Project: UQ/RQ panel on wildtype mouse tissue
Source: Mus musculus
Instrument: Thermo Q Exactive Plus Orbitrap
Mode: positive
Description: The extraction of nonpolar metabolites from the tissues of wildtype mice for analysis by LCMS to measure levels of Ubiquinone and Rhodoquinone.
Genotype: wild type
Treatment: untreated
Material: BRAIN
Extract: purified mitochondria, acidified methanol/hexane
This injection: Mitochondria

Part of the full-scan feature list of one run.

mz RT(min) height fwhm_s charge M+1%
896.460 10.96 3.6e4 8 - -
844.454 10.96 3.5e4 3 - -
804.457 10.96 9.9e4 8 - -
805.435 10.96 6.8e4 2 - -
868.586 10.96 3.7e4 7 - -
875.731 10.96 3.5e4 2 - -
750.318 10.96 3.3e4 23 2 128
967.481 10.96 2.8e4 9 - -
814.527 10.96 1.3e5 5 - -
798.570 10.96 6.0e4 2 - -
750.262 10.96 3.9e4 28 - -
843.426 10.96 3.1e4 3 - -
782.448 10.96 4.2e4 1 - -
781.457 10.97 4.6e4 7 - -
863.535 10.97 3.6e4 2 - -
946.490 10.97 3.3e4 11 1 76
879.590 10.97 2.8e4 1 - -
824.443 10.97 5.5e4 10 - -
832.467 10.97 5.3e4 7 1 53
831.456 10.97 4.6e4 9 - -
916.442 10.97 3.0e4 2 - -
803.463 10.97 3.0e4 4 - -
847.453 10.97 2.8e4 1 - -
914.432 10.97 3.2e4 5 - -
894.458 10.97 8.5e4 10 - -
917.452 10.98 2.9e4 6 - -
944.486 10.98 6.9e4 11 - -
915.441 10.98 4.2e4 8 - -
868.460 10.98 4.0e4 6 - -
869.438 10.98 3.2e4 2 - -
822.442 10.98 4.5e4 7 - -
844.452 10.98 3.4e4 5 1 73
820.463 10.98 2.8e4 6 - -
930.596 10.98 2.7e4 4 - -
830.452 10.98 7.6e4 8 - -
780.458 10.98 6.0e4 5 - -
846.464 10.99 6.1e4 7 - -
863.520 10.99 4.0e4 3 - -
870.444 10.99 4.0e4 8 - -
916.445 10.99 3.4e4 8 - -
705.566 10.99 3.3e4 2 - -
945.489 10.99 6.5e4 9 - -
856.477 10.99 3.1e4 2 - -
808.461 10.99 1.0e5 8 1 42
844.431 10.99 3.8e4 1 - -
823.462 10.99 2.9e4 4 - -
943.484 10.99 9.9e4 10 - -
800.523 10.99 3.0e4 9 - -
807.456 11.00 9.3e4 7 - -
886.543 11.00 6.0e4 1 - -
842.447 11.00 3.9e4 10 - -
828.544 11.00 3.4e4 2 - -
853.467 11.00 3.4e4 4 - -
891.442 11.00 3.7e4 1 - -
759.577 11.00 4.9e4 6 - -
895.455 11.00 4.3e4 11 - -
852.480 11.01 4.5e4 6 - -
868.459 11.01 3.8e4 5 - -
820.633 11.01 5.0e4 3 - -
886.567 11.01 6.5e4 2 - -
834.242 11.01 3.4e4 75 - -
898.466 11.01 2.7e4 1 - -
856.582 11.01 2.7e4 3 - -
866.459 11.01 3.6e4 1 - -
930.626 11.01 2.9e4 3 - -
847.462 11.02 4.0e4 7 - -
864.528 11.02 3.3e4 8 - -
819.573 11.02 3.1e4 4 - -
854.480 11.02 3.0e4 2 - -
803.591 11.02 2.8e4 1 - -
930.622 11.02 2.7e4 1 - -
886.545 11.03 5.9e4 2 - -
863.542 11.03 4.1e4 1 - -
864.518 11.03 3.2e4 3 - -
675.515 11.03 3.6e4 30 - -
853.468 11.03 3.4e4 3 - -
798.552 11.03 7.0e4 9 - -
822.627 11.03 2.8e4 5 - -
868.584 11.04 3.3e4 3 - -
770.520 11.04 6.7e4 9 - -
866.451 11.04 3.4e4 2 - -
852.476 11.04 4.8e4 2 - -
805.455 11.04 4.2e4 4 - -
891.468 11.04 3.5e4 3 - -
879.590 11.04 3.3e4 3 - -
635.539 11.05 3.8e4 24 - -
819.587 11.05 3.1e4 2 - -
821.617 11.05 2.8e4 1 - -
886.567 11.06 6.5e4 3 - -
851.466 11.06 5.8e4 37 - -
828.545 11.06 4.1e4 2 - -
819.562 11.06 3.4e4 1 - -
917.456 11.06 2.7e4 4 - -
891.468 11.07 3.2e4 1 - -
799.543 11.07 3.6e4 11 - -
926.525 11.07 3.2e4 12 - -
868.609 11.08 3.6e4 2 - -
820.608 11.08 4.8e4 3 - -
930.623 11.08 3.5e4 3 - -
896.470 11.08 2.9e4 4 - -
